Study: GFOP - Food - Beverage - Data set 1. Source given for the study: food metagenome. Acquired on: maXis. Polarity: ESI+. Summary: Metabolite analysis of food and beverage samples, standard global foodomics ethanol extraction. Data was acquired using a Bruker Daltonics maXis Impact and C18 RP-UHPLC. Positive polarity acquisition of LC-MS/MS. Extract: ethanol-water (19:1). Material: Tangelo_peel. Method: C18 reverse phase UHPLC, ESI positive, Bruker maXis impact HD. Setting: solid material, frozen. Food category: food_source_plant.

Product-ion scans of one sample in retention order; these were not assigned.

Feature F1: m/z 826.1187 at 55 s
peak(188.0698, 24.0)
peak(189.0733, 3.3)
peak(205.0967, 13.5)
peak(622.0290, 100.0)
peak(623.0306, 14.7)

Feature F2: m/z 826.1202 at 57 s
peak(188.0707, 27.9)
peak(189.0726, 3.0)
peak(205.0962, 13.0)
peak(622.0295, 100.0)
peak(623.0317, 13.4)
peak(624.0331, 2.2)

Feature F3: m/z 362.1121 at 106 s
peak(97.0292, 7.1)
peak(98.9761, 9.3)
peak(103.0545, 26.7)
peak(110.9737, 5.4)
peak(131.0488, 100.0)
peak(132.0515, 10.8)
peak(143.0004, 5.4)
peak(163.0732, 19.2)
peak(201.0060, 19.0)
peak(219.0175, 21.8)
peak(237.0263, 10.6)

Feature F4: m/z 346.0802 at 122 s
peak(98.9744, 5.2)
peak(110.9742, 7.4)
peak(119.0484, 8.1)
peak(147.0435, 100.0)
peak(148.0463, 10.8)
peak(165.0528, 11.0)
peak(166.0603, 6.5)
peak(170.9993, 6.6)
peak(185.0408, 15.0)
peak(219.0177, 10.5)
peak(237.0264, 7.0)
peak(239.0230, 8.4)
peak(257.0305, 7.4)

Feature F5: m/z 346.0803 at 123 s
peak(85.0303, 5.3)
peak(110.9743, 4.6)
peak(119.0490, 5.9)
peak(147.0441, 100.0)
peak(148.0473, 8.2)
peak(165.0557, 20.8)
peak(185.0413, 23.9)
peak(187.0349, 6.7)
peak(201.0094, 6.3)
peak(219.0186, 9.6)
peak(257.0315, 4.9)

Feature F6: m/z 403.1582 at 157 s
peak(121.0616, 5.3)
peak(145.0269, 22.6)
peak(149.0559, 9.8)
peak(170.9923, 5.3)
peak(177.0536, 60.1)
peak(305.0767, 5.3)
peak(403.1574, 100.0)

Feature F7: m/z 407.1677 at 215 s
peak(323.0752, 3.3)
peak(407.1674, 100.0)

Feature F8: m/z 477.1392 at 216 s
peak(177.0527, 6.8)
peak(207.1339, 2.3)
peak(226.1498, 2.3)
peak(260.1158, 2.7)
peak(285.0428, 3.7)
peak(300.0620, 22.5)
peak(301.0612, 4.0)
peak(315.0868, 100.0)
peak(316.0889, 24.5)
peak(474.2382, 3.0)
peak(475.2213, 3.9)
peak(475.2570, 7.3)

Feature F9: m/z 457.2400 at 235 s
peak(137.0960, 6.1)
peak(203.0518, 5.6)
peak(277.1717, 6.7)
peak(279.1962, 7.9)
peak(297.1705, 8.6)
peak(413.1842, 8.6)
peak(455.1558, 6.7)
peak(455.2270, 34.5)
peak(457.2402, 100.0)

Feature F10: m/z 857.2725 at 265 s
peak(389.1231, 100.0)
peak(390.1265, 20.8)
peak(391.1033, 14.7)
peak(392.1067, 2.9)
peak(695.2170, 3.3)

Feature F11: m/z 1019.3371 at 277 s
peak(127.0391, 5.8)
peak(131.0491, 6.5)
peak(145.0487, 4.3)
peak(163.0738, 6.7)
peak(271.0786, 4.0)
peak(389.1231, 58.6)
peak(390.1267, 11.6)
peak(391.1023, 100.0)
peak(392.1051, 17.2)
peak(393.1086, 2.6)
peak(841.2430, 2.9)

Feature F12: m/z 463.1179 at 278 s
peak(98.9757, 4.0)
peak(109.0282, 4.2)
peak(140.9816, 4.5)
peak(143.0005, 3.8)
peak(152.9874, 4.7)
peak(157.0163, 5.1)
peak(161.0101, 4.4)
peak(164.9858, 4.4)
peak(177.0106, 3.9)
peak(182.9974, 11.5)
peak(201.0080, 10.6)
peak(219.0164, 7.9)
peak(225.0078, 4.6)
peak(237.0295, 6.8)
peak(243.0160, 5.8)
peak(255.0158, 4.2)
peak(261.0269, 7.1)
peak(268.0582, 3.9)
peak(285.0274, 8.6)
peak(319.0750, 4.1)
peak(360.0948, 3.8)
peak(361.0925, 10.1)
peak(371.0757, 4.2)
peak(389.0861, 36.0)
peak(390.0931, 10.4)
peak(404.1100, 15.0)
peak(419.1333, 100.0)
peak(420.1380, 24.3)

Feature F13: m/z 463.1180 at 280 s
peak(98.9757, 5.5)
peak(110.9745, 4.1)
peak(127.0384, 4.8)
peak(140.9847, 4.7)
peak(143.0018, 3.9)
peak(157.0192, 5.1)
peak(158.9976, 7.6)
peak(189.0047, 3.8)
peak(201.0065, 9.7)
peak(219.0132, 6.6)
peak(225.0052, 5.5)
peak(237.0258, 5.0)
peak(243.0148, 7.8)
peak(261.0256, 5.6)
peak(285.0269, 7.5)
peak(303.0414, 5.6)
peak(343.0871, 3.7)
peak(360.0970, 5.0)
peak(361.0857, 7.4)
peak(371.0768, 3.9)
peak(375.1056, 3.9)
peak(389.0871, 46.5)
peak(390.0960, 3.8)
peak(404.1105, 17.6)
peak(405.1128, 4.9)
peak(419.1330, 100.0)
peak(420.1369, 22.2)
peak(421.1413, 3.8)

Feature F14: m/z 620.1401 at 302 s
peak(125.9906, 3.9)
peak(269.9352, 3.7)
peak(289.9429, 5.7)
peak(291.9401, 3.6)
peak(311.9473, 3.3)
peak(329.9568, 4.2)
peak(331.9523, 9.2)
peak(333.9485, 3.7)
peak(351.9593, 9.0)
peak(353.9541, 4.8)
peak(373.9654, 3.3)
peak(393.9702, 18.9)
peak(395.9652, 2.9)
peak(405.1168, 2.8)
peak(413.9758, 16.6)
peak(415.9728, 15.0)
peak(455.9866, 17.3)
peak(457.9825, 5.4)
peak(475.9936, 22.1)
peak(477.9888, 38.5)
peak(478.9844, 4.3)
peak(494.0046, 3.0)
peak(495.9992, 3.1)
peak(540.0054, 100.0)
peak(541.0069, 10.7)
peak(558.0154, 33.6)
peak(559.0214, 3.4)
peak(617.2936, 5.4)

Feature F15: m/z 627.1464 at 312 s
peak(347.0731, 7.7)
peak(349.0808, 4.5)
peak(377.0853, 16.7)
peak(389.0839, 9.8)
peak(390.0938, 10.4)
peak(404.1133, 4.7)
peak(405.1211, 5.5)
peak(419.1324, 71.9)
peak(420.1372, 17.7)
peak(542.0089, 9.0)
peak(560.0182, 6.3)
peak(565.0925, 5.5)
peak(623.0306, 12.0)
peak(624.0328, 100.0)
peak(625.0389, 13.9)

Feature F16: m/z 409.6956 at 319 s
peak(130.0641, 47.6)
peak(131.0668, 5.8)
peak(225.0769, 8.0)
peak(324.6641, 8.4)
peak(325.1670, 5.6)
peak(331.6654, 4.7)
peak(332.1643, 5.5)
peak(338.1641, 5.5)
peak(338.6598, 9.0)
peak(345.1645, 11.2)
peak(345.6697, 6.5)
peak(347.6708, 5.0)
peak(360.1801, 10.9)
peak(360.6833, 4.8)
peak(367.1650, 5.9)
peak(374.1845, 5.8)
peak(387.1844, 5.7)
peak(395.7021, 11.4)
peak(396.1969, 4.9)
peak(409.6978, 100.0)

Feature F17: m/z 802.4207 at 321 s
peak(802.4213, 100.0)
peak(802.5408, 4.9)

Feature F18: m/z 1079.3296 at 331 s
peak(365.0991, 100.0)
peak(366.1026, 18.2)
peak(367.1025, 3.0)
peak(395.1099, 41.7)
peak(396.1146, 7.0)

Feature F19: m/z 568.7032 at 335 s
peak(109.0262, 2.5)
peak(121.0660, 8.2)
peak(127.0383, 8.1)
peak(131.0490, 44.4)
peak(132.0538, 5.1)
peak(145.0482, 2.5)
peak(148.0749, 2.9)
peak(268.1335, 32.5)
peak(269.1369, 5.6)
peak(361.0961, 5.1)
peak(389.0870, 24.7)
peak(390.0915, 4.9)
peak(404.1107, 16.0)
peak(405.1185, 5.4)
peak(419.1339, 100.0)
peak(420.1402, 20.2)
peak(421.1366, 6.0)
peak(505.2801, 2.5)

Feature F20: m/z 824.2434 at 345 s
peak(395.0741, 7.9)
peak(410.0972, 10.5)
peak(425.1209, 100.0)
peak(426.1243, 15.7)
peak(623.1787, 4.9)
peak(623.6797, 3.2)

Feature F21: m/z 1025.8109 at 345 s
peak(407.0879, 2.7)
peak(416.0939, 6.6)
peak(424.1090, 7.2)
peak(425.1205, 5.6)
peak(431.1166, 11.9)
peak(432.1201, 2.3)
peak(440.1212, 3.1)
peak(608.1533, 12.6)
peak(608.6562, 8.3)
peak(609.1571, 3.2)
peak(615.6658, 8.3)
peak(616.1682, 5.5)
peak(616.6711, 2.2)
peak(623.1782, 100.0)
peak(623.6799, 65.6)
peak(624.1807, 29.4)
peak(624.6814, 9.9)
peak(625.1803, 3.7)
peak(625.6782, 2.5)

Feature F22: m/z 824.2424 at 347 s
peak(365.1003, 8.9)
peak(395.0685, 7.1)
peak(410.0943, 12.8)
peak(411.1031, 4.1)
peak(425.1210, 100.0)
peak(426.1222, 17.3)

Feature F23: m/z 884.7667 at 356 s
peak(425.0845, 6.0)
peak(440.1079, 10.7)
peak(455.1316, 100.0)
peak(456.1352, 16.5)
peak(457.1375, 2.2)

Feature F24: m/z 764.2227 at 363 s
peak(365.0632, 12.4)
peak(380.0869, 14.2)
peak(386.0838, 3.1)
peak(395.1105, 100.0)
peak(396.1135, 15.2)
peak(578.1630, 3.5)
peak(578.6642, 3.1)

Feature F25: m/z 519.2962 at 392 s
peak(107.0855, 3.7)
peak(123.1188, 5.5)
peak(173.0174, 3.9)
peak(184.0729, 6.8)
peak(245.1526, 5.3)
peak(255.2108, 5.2)
peak(309.2207, 5.6)
peak(327.2297, 16.9)
peak(337.2734, 100.0)
peak(338.2768, 10.0)
peak(350.2664, 11.9)
peak(355.2309, 13.9)
peak(356.2306, 5.8)

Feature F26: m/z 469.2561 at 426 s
peak(167.0298, 22.6)
peak(469.2558, 100.0)

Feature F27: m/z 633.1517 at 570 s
peak(223.0650, 5.7)
peak(224.0624, 3.6)
peak(225.0614, 5.8)
peak(226.0456, 2.1)
peak(266.9945, 2.4)
peak(269.0029, 2.0)
peak(281.0518, 1.9)
peak(283.0453, 3.2)
peak(285.0099, 6.6)
peak(286.0109, 2.0)
peak(287.0071, 3.9)
peak(299.0649, 5.3)
peak(300.0653, 3.2)
peak(301.0624, 3.8)
peak(355.0713, 7.7)
peak(356.0667, 6.3)
peak(357.0677, 13.5)
peak(358.0688, 6.3)
peak(359.0312, 2.3)
peak(361.0274, 3.7)
peak(372.0973, 2.1)
peak(373.0963, 3.8)
peak(431.0862, 2.8)
peak(633.1492, 100.0)

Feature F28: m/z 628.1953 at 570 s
peak(73.0484, 6.6)
peak(149.0433, 10.9)
peak(167.0569, 6.7)
peak(207.0317, 12.2)
peak(223.0636, 55.1)
peak(224.0639, 12.3)
peak(225.0430, 21.4)
peak(266.9976, 23.2)
peak(268.9956, 6.6)
peak(281.0490, 21.6)
peak(282.0508, 7.2)
peak(283.0471, 7.4)
peak(285.0093, 30.7)
peak(286.0062, 11.8)
peak(287.0057, 10.7)
peak(297.0834, 9.6)
peak(299.0601, 52.4)
peak(300.0601, 11.8)
peak(301.0601, 7.0)
peak(341.0171, 8.3)
peak(355.0704, 100.0)
peak(356.0706, 46.1)
peak(357.0676, 21.0)
peak(359.0295, 21.1)
peak(360.0276, 8.7)
peak(371.1007, 32.2)
peak(372.1011, 11.5)
peak(429.0962, 7.4)

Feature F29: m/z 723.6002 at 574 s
peak(723.6015, 100.0)

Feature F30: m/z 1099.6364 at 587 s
peak(313.2750, 1.6)
peak(335.2588, 2.8)
peak(336.2641, 3.1)
peak(337.2723, 3.2)
peak(821.4145, 1.7)
peak(935.5776, 6.9)
peak(936.5662, 3.0)
peak(1099.6422, 100.0)

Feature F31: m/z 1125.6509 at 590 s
peak(145.0481, 1.7)
peak(843.3965, 2.6)
peak(1125.6564, 100.0)

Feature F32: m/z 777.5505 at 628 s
peak(149.0444, 8.1)
peak(184.0734, 11.7)
peak(223.0630, 33.6)
peak(225.0412, 10.4)
peak(239.0914, 8.6)
peak(267.0011, 11.3)
peak(281.0504, 24.4)
peak(282.0527, 9.0)
peak(285.0099, 22.4)
peak(297.0848, 11.7)
peak(299.0616, 41.4)
peak(300.0599, 8.8)
peak(341.0199, 17.6)
peak(355.0694, 100.0)
peak(356.0689, 42.7)
peak(357.0706, 18.3)
peak(359.0296, 32.0)
peak(360.0290, 11.6)
peak(361.0289, 9.0)
peak(371.1011, 28.7)
peak(372.1003, 8.7)
peak(373.0984, 8.2)
peak(429.0896, 31.1)
peak(430.0890, 11.4)
peak(445.1192, 10.0)
peak(615.4978, 30.6)
peak(616.5013, 18.6)
peak(775.5357, 8.3)

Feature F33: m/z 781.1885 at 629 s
peak(149.0454, 3.4)
peak(184.0714, 8.8)
peak(223.0638, 9.2)
peak(224.0637, 6.4)
peak(281.0493, 3.1)
peak(283.0501, 3.0)
peak(285.0108, 5.2)
peak(299.0562, 6.9)
peak(300.0576, 2.7)
peak(301.0571, 3.2)
peak(342.0153, 3.5)
peak(355.0692, 12.7)
peak(356.0677, 11.0)
peak(357.0677, 14.2)
peak(358.0645, 7.1)
peak(359.0295, 5.1)
peak(360.0229, 4.9)
peak(361.0273, 2.5)
peak(371.0941, 3.5)
peak(372.0968, 3.0)
peak(417.0419, 2.5)
peak(429.0916, 5.1)
peak(430.0857, 3.5)
peak(615.4877, 3.6)
peak(781.1858, 100.0)

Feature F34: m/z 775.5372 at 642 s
peak(184.0740, 4.4)
peak(495.2919, 5.2)
peak(521.3051, 17.0)
peak(522.3189, 3.8)
peak(775.5342, 100.0)

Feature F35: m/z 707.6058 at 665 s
peak(705.4825, 1.3)
peak(705.5961, 7.6)
peak(707.6068, 100.0)

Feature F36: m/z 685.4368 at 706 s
peak(685.4365, 100.0)

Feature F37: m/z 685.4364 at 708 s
peak(685.4362, 100.0)

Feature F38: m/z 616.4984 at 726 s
peak(181.0854, 10.4)
peak(477.9977, 10.9)
peak(540.0060, 20.2)
peak(616.4987, 100.0)

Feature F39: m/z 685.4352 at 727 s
peak(615.4980, 31.2)
peak(616.4994, 14.8)
peak(683.3460, 2.6)
peak(683.4437, 2.6)
peak(685.4360, 100.0)

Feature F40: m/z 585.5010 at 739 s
peak(173.9897, 4.6)
peak(583.3932, 4.6)
peak(585.5020, 100.0)
